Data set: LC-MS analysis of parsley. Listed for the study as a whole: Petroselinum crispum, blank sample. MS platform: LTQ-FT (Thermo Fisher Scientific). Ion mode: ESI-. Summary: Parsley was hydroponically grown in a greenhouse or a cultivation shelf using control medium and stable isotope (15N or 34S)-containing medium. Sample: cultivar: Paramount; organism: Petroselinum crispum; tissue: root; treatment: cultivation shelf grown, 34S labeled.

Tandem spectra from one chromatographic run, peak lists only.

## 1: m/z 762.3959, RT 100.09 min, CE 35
425.444  26
431.453  11
467.914  11
468.762  23
509.376  20
621.661  11
642.918  15
647.521  10
665.549  10
679.557  11
680.902  12
689.661  15
695.885  16
709.126  11
716.493  39
717.316  40
719.006  47
726.280  11
745.665  100
746.838  20
747.861  16
748.853  42

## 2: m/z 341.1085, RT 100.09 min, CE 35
112.998  22
118.973  10
142.900  25
148.964  16
161.074  18
178.966  100
182.960  6
184.120  4
185.056  5
269.102  11
271.278  7
279.350  21
281.146  5
283.200  10
285.109  9
297.342  23
305.132  5
322.349  20
323.394  66
325.343  27

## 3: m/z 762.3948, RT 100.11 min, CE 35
393.148  17
395.251  16
456.735  14
468.341  74
486.750  33
508.365  17
509.430  41
525.555  14
604.328  19
676.483  21
702.684  20
715.898  58
716.937  15
718.461  35
721.502  28
726.500  47
730.741  40
744.308  77
745.315  34
746.100  58
746.918  100
747.868  66

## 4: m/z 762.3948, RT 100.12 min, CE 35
275.325  23
381.081  15
468.346  13
487.335  13
508.343  30
552.511  19
633.922  29
643.006  14
646.398  13
664.279  18
701.759  14
703.300  15
706.437  15
709.729  12
717.081  19
719.101  90
727.335  18
744.767  44
745.791  100
747.023  43
747.675  25
748.736  22

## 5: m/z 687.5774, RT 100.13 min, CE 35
641.672  100
665.529  9
669.282  10
670.410  4

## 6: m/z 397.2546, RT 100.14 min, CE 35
158.099  4
243.240  6
266.227  7
290.985  7
312.935  5
313.897  5
317.281  6
337.366  9
339.329  14
343.405  92
353.221  58
354.214  6
358.978  13
361.175  9
367.056  7
368.394  5
369.348  10
370.418  5
375.172  6
379.310  100
380.132  9
383.256  5

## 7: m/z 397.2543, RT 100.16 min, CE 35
191.202  7
271.215  4
307.099  5
335.323  21
337.310  6
339.247  19
343.403  100
353.188  52
354.370  9
357.400  4
358.992  14
361.267  18
369.268  12
377.321  16
379.272  72
388.426  10

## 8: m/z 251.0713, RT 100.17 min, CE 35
84.994  10
153.061  8
163.182  8
167.155  19
178.009  16
179.168  16
179.786  19
193.054  5
194.935  38
205.061  30
207.211  27
207.922  100
209.113  74
221.200  8
225.200  17
231.074  13
231.909  8
233.048  92
233.779  9
235.206  10
235.881  36

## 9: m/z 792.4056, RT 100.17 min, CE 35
272.003  17
334.898  14
461.305  17
507.590  14
519.689  33
535.436  16
537.218  43
538.689  20
615.299  48
626.353  20
712.705  29
718.005  21
726.250  14
728.061  27
728.672  22
729.657  78
746.653  85
748.310  48
756.344  52
773.524  83
774.501  100
776.733  25

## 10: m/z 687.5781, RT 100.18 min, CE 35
641.710  100
643.658  10
669.221  10

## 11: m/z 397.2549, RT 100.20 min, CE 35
195.124  5
242.941  5
247.106  4
269.255  5
297.097  5
303.135  11
309.381  9
325.278  46
327.718  8
335.401  7
339.279  9
343.377  100
351.285  17
353.316  29
354.425  5
355.338  19
359.230  8
361.077  7
367.436  8
369.273  18
377.332  20
379.349  27

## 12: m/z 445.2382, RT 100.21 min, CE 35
299.218  7
301.347  5
317.209  6
351.791  19
352.435  24
360.725  5
372.332  5
373.377  9
381.024  100
387.390  8
399.134  5
400.186  16
401.494  19
407.280  7
426.671  25
427.335  11
428.339  6
429.290  4
439.332  9

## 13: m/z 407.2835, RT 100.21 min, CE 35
389.355  100

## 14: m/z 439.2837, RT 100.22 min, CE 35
254.890  11
269.151  5
331.202  18
349.075  8
369.271  4
370.404  5
376.226  9
377.684  4
379.319  5
381.242  11
385.193  5
392.813  5
393.426  9
395.405  100
401.011  5
403.439  12
411.265  5
419.822  7
421.253  73

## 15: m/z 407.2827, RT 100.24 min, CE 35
389.325  100

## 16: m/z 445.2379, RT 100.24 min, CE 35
271.220  5
352.421  19
369.782  23
370.404  77
371.426  16
374.329  5
381.119  100
386.891  6
389.410  7
399.168  4
403.254  4
407.313  6
409.362  14
417.490  6
427.434  13

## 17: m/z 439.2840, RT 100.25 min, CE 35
163.953  8
233.068  5
271.200  11
285.016  6
310.378  7
324.060  5
325.254  12
327.051  5
331.271  11
367.175  12
375.159  17
377.225  13
381.214  15
383.421  10
385.364  24
394.131  17
395.216  100
395.823  39
403.447  15
412.182  9
420.676  48
421.335  42

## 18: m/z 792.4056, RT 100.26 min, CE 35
308.282  20
338.900  12
343.175  18
479.432  17
506.343  17
537.332  18
538.531  20
567.481  15
568.540  27
622.354  23
687.685  16
721.428  13
746.027  33
746.674  100
748.538  48
755.913  16
773.145  20
773.885  71
774.730  28
775.935  16
776.818  32
777.654  21

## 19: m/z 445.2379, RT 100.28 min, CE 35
339.365  4
351.921  6
353.350  6
355.370  4
370.417  66
371.248  16
373.445  5
381.091  100
387.324  6
388.248  13
401.460  17
407.365  10
409.415  11
427.303  30

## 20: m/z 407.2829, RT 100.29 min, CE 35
389.346  100

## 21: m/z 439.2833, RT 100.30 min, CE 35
140.981  6
149.196  19
203.153  7
257.174  21
281.323  10
287.294  8
289.280  10
321.064  6
330.992  9
349.346  10
355.332  7
359.670  15
381.392  12
393.161  6
394.153  17
395.420  62
403.279  36
412.666  7
418.916  8
420.434  28
421.301  100
422.201  11

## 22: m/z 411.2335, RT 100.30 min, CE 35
253.297  5
283.319  4
298.692  5
319.190  5
329.105  8
339.372  100
342.963  16
353.244  7
355.261  8
357.346  42
365.429  5
366.345  7
367.249  36
368.732  8
375.231  16
390.371  14
391.464  9
392.366  76
393.373  84
395.026  26
395.699  4
399.056  7

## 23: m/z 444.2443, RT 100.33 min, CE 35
192.953  6
351.312  14
369.373  100
370.407  28
387.344  21
388.400  7
389.409  5
400.448  5
408.320  4
425.424  9
426.339  5

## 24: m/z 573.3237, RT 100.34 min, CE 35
519.486  100
529.317  5
555.366  8

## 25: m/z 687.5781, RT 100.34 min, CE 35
281.343  5
641.784  100
643.319  4
669.353  17

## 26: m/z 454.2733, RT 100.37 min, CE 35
407.587  16
408.354  100
435.785  5

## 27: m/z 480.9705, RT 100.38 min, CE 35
169.058  32
219.015  24
229.043  8
231.141  7
240.258  4
255.312  6
281.119  100
331.026  64
401.312  6
407.433  6
418.797  12
421.330  7
434.501  50
435.380  17
436.656  10
437.433  7
444.413  5
445.137  7
449.435  21
462.300  19
463.383  59
465.674  5

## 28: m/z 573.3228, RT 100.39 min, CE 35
519.520  100
528.611  6
529.215  4
555.661  7

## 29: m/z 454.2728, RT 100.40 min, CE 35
407.495  14
408.367  100
435.942  6

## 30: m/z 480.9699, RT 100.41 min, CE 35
168.937  30
218.952  13
230.921  5
281.133  100
282.039  5
294.773  4
331.077  64
413.089  6
434.402  31
435.436  15
437.444  21
441.259  4
444.801  4
449.137  16
462.377  7
463.298  30

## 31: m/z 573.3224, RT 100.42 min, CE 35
519.493  100
528.545  4

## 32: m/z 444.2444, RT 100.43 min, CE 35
261.225  13
270.249  9
274.815  10
353.159  10
354.214  20
369.383  92
370.376  17
383.122  11
387.402  100
388.403  38
389.687  21
397.452  10
398.304  12
399.267  51
400.427  44
401.418  15
407.677  45
408.440  23
417.284  14
425.723  56
426.487  16
437.272  11

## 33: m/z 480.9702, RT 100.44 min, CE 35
168.988  43
218.976  24
230.991  5
281.095  100
331.076  100
395.319  4
434.428  37
435.382  8
436.287  19
437.504  19
449.382  23
450.697  6
462.737  28
463.484  15

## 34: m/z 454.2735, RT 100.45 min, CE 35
407.466  14
408.437  100

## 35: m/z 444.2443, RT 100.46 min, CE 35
178.102  7
276.252  6
307.710  7
331.324  6
343.246  7
354.250  12
371.328  16
381.254  12
384.453  7
387.404  100
388.385  34
398.279  18
399.463  61
400.304  48
408.354  12
414.250  14
416.658  7
426.356  26
427.087  8
429.302  12
431.876  11
438.424  9

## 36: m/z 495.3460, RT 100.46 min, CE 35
431.132  100
449.332  7
451.330  9
477.293  25
479.282  21

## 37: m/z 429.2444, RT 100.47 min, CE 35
144.926  12
227.240  7
311.347  8
325.204  32
327.218  9
339.398  94
341.294  100
343.246  25
357.294  34
370.203  13
375.096  6
382.955  18
385.128  50
385.789  12
387.398  7
388.820  6
392.789  12
393.419  9
401.102  19
410.815  21
411.423  77
413.847  9

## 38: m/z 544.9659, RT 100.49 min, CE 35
341.223  6
356.290  7
481.980  100
500.368  15
501.278  19
502.430  10
517.351  8
527.461  31
528.297  5

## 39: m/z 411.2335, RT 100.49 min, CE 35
161.155  9
273.336  5
297.305  5
339.386  100
351.205  9
357.298  24
365.406  9
367.347  46
369.457  7
375.277  10
387.779  5
390.435  25
391.455  20
392.381  77
393.395  72
395.085  13

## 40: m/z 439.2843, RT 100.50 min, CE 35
188.793  8
230.013  6
231.191  8
235.237  8
243.022  6
253.091  12
263.173  7
313.226  11
337.074  12
341.312  9
347.296  22
357.333  8
361.289  6
373.068  8
379.438  6
381.176  14
397.440  46
403.229  21
405.049  10
405.690  12
422.274  7
423.466  100

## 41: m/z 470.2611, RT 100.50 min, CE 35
426.313  100
451.331  39
452.413  22

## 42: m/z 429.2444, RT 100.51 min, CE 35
159.007  12
161.807  13
178.809  17
227.083  15
263.288  17
281.102  20
325.349  21
327.385  33
339.418  45
343.163  13
345.337  25
349.418  13
357.310  36
367.274  41
383.108  27
385.373  49
387.036  70
389.182  14
393.100  11
410.324  18
411.375  100
414.352  21

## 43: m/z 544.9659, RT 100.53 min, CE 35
481.111  11
482.182  100
491.394  6
500.458  7
501.223  8
502.344  8
527.383  10
528.464  5

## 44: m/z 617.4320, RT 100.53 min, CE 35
187.173  5
220.169  5
295.256  26
309.310  7
312.385  7
326.333  7
335.717  7
337.255  13
350.328  69
351.386  5
379.442  4
380.351  5
407.474  30
408.318  100
429.432  73
555.627  4
559.683  4
572.440  4
573.637  9
574.535  6
599.195  14

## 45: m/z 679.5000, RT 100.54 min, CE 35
354.136  12
411.086  16
428.426  13
454.556  12
485.367  14
489.361  11
503.686  15
535.423  13
555.550  11
607.324  31
618.286  19
619.408  18
625.581  12
633.438  24
634.827  19
635.428  100
637.751  13
643.041  15
649.656  23
651.612  18
660.948  38
661.753  40

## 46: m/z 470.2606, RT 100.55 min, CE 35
396.798  7
425.420  10
426.304  100
451.394  33
452.476  17
453.477  8
455.382  4

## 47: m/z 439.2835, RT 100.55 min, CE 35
241.284  7
257.127  6
287.740  5
293.028  9
298.200  6
314.140  9
342.286  5
351.210  16
353.410  14
355.385  7
368.980  14
379.366  19
383.368  6
387.237  15
395.258  28
396.356  14
397.300  100
405.272  15
409.366  5
411.080  7
413.451  10
423.305  76

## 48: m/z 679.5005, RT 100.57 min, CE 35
335.723  15
339.199  13
471.452  20
475.353  15
525.473  14
533.474  24
538.601  21
545.209  20
567.154  12
587.232  24
599.561  23
607.414  28
616.598  12
617.562  15
625.363  18
633.277  23
635.330  100
645.895  13
647.793  21
661.029  28
661.734  38
662.567  17

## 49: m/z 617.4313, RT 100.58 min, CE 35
220.166  9
270.247  5
272.126  7
295.222  43
308.203  10
323.215  9
324.300  10
325.395  8
336.300  52
337.154  10
350.309  93
379.421  10
408.407  100
429.342  62
528.488  6
534.792  9
541.599  5
549.126  8
571.393  11
573.324  18
598.849  6
599.526  18

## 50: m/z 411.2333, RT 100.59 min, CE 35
193.083  9
199.121  5
211.111  5
255.300  9
272.210  6
286.981  6
311.217  11
313.286  7
327.030  8
337.288  6
339.401  100
349.228  18
353.208  20
355.390  7
357.210  57
363.201  7
367.165  61
367.876  8
375.271  7
383.010  7
390.399  7
395.142  20

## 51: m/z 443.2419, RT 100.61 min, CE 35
155.089  10
179.001  9
192.986  14
259.280  9
275.308  10
277.275  11
293.201  10
335.356  31
357.009  20
382.216  9
387.397  73
389.415  8
396.100  22
397.271  10
398.288  23
399.406  44
406.175  17
407.297  75
413.035  9
415.295  17
424.327  36
425.297  100

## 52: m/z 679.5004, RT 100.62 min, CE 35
271.222  100
455.713  4
481.399  4
598.461  5
601.345  5
620.227  5
633.314  12
635.252  17
642.558  6
643.566  9
651.550  10
660.323  4
661.257  27
662.167  6

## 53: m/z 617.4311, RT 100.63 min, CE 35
230.048  11
295.317  37
312.348  8
324.144  8
336.365  24
337.308  12
350.318  68
351.299  16
365.151  13
380.282  11
407.360  27
408.276  100
428.323  9
429.378  92
500.873  12
519.193  8
547.176  8
571.098  8
573.456  16
574.653  15
598.983  24
600.672  11

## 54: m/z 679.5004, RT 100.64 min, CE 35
225.259  8
226.189  12
271.261  100
342.309  9
368.211  16
385.382  13
433.530  8
436.482  9
478.498  10
498.800  12
526.494  12
561.755  9
582.081  7
589.847  15
596.357  7
602.712  10
614.140  7
634.432  14
636.339  43
644.437  14
662.566  58
663.361  11

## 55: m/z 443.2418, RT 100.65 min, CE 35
141.051  9
175.028  12
229.146  13
239.300  9
277.183  12
317.343  10
335.311  15
337.149  9
339.350  25
353.272  50
369.267  14
370.889  19
381.336  17
383.412  11
389.396  24
397.340  10
398.674  36
401.070  19
407.410  100
414.341  11
424.507  41
439.872  18

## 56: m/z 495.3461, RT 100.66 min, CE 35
431.179  100
433.518  5
450.989  6
477.422  27
478.663  11
479.385  6
480.408  29

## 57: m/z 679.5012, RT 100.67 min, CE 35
225.134  11
250.252  27
272.309  100
297.331  15
356.031  43
408.277  19
436.126  25
437.326  14
439.094  18
564.394  12
576.260  14
578.395  20
592.215  17
619.640  13
626.407  18
634.343  28
634.967  13
636.155  18
644.440  24
652.469  35
662.489  60
674.698  11

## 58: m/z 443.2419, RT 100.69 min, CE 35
160.881  8
275.169  8
277.038  14
292.993  12
335.245  39
337.370  9
341.235  7
351.317  8
354.348  9
355.383  17
385.269  18
387.288  100
388.446  7
397.289  7
399.391  56
405.277  9
407.230  68
415.445  18
423.807  9
424.908  39
427.663  8
441.397  9

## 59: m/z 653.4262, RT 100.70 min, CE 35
323.074  6
335.318  9
359.416  7
387.327  47
391.206  12
455.168  11
481.186  10
495.081  7
523.693  12
525.613  8
543.096  6
567.090  11
581.725  8
591.123  18
597.470  100
599.393  57
607.297  82
609.272  13
617.708  13
634.928  15
635.541  8
638.586  20

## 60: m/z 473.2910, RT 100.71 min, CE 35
159.937  10
174.991  30
373.371  19
429.440  9
441.356  100

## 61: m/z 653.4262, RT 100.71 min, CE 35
316.089  10
364.369  5
387.434  14
388.214  5
456.560  7
592.866  13
598.269  23
598.888  5
600.369  20
608.418  100
610.421  11
611.459  6
618.447  7
626.266  5
635.871  20
637.566  4
638.575  8
639.656  10

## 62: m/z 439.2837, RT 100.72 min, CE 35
130.908  8
255.070  8
275.145  6
312.276  6
337.778  13
341.385  7
351.180  10
357.656  13
366.402  10
369.176  8
372.232  11
373.374  9
379.439  28
387.233  6
395.186  23
397.331  100
399.075  5
405.085  14
413.412  18
414.238  6
423.430  100
424.824  6

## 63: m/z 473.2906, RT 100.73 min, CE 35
159.962  8
175.036  29
429.485  10
441.382  100
